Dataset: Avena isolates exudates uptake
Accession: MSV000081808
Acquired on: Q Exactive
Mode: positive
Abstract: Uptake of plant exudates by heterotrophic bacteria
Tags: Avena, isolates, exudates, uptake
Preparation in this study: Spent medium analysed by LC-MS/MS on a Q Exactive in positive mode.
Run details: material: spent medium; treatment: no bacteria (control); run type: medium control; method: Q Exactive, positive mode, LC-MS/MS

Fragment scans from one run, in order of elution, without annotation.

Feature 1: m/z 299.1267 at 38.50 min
{187.0017, 999} {130.9390, 446} {243.0643, 164} {153.0139, 61} {231.8378, 31}

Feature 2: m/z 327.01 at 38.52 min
{98.9850, 999} {174.9926, 397} {251.0004, 185} {184.8692, 38} {164.8528, 35}

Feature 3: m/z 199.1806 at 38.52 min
{74.0974, 999} {199.1811, 830} {100.0764, 293} {111.1177, 192} {69.0709, 169} {153.8277, 25}
{75.1005, 25} {72.0701, 21}

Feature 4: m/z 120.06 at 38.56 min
{120.0563, 999} {91.0552, 251} {93.0708, 52} {65.0395, 44}

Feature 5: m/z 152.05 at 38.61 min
{152.0477, 999} {59.0740, 182} {58.0662, 133} {107.0861, 20} {52.9051, 13}

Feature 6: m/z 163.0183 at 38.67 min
{163.0187, 999} {105.0341, 182} {139.0187, 118} {121.0084, 102}

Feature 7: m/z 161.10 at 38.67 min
{161.0968, 999} {119.0196, 318} {133.0656, 134} {144.3383, 65} {77.2245, 58} {71.5993, 58}
{106.4487, 57} {101.7290, 51} {99.5262, 50} {55.7958, 45} {53.1989, 45}

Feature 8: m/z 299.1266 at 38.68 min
{187.0016, 999} {130.9390, 509} {243.0649, 187} {153.0140, 62} {57.0709, 47} {208.1544, 41}

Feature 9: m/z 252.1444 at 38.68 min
{252.1438, 999} {98.9850, 578} {104.1078, 349} {177.2090, 35} {81.0655, 31} {179.8145, 30}
{106.0737, 29}

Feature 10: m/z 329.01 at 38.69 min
{98.9850, 999} {174.9929, 292} {252.9977, 156} {212.8751, 44} {176.9904, 43} {146.0629, 38}
{59.9516, 33} {64.9367, 30}

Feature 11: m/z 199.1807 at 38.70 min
{74.0975, 999} {199.1815, 751} {100.0766, 307} {111.1175, 202} {69.0708, 141} {154.1343, 31}
{150.1665, 28} {83.0865, 27} {72.0452, 27}

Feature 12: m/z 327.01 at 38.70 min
{98.9850, 999} {174.9928, 599} {251.0008, 164} {212.8745, 53} {174.8825, 38} {139.1052, 37}
{121.0017, 37} {52.0519, 36}
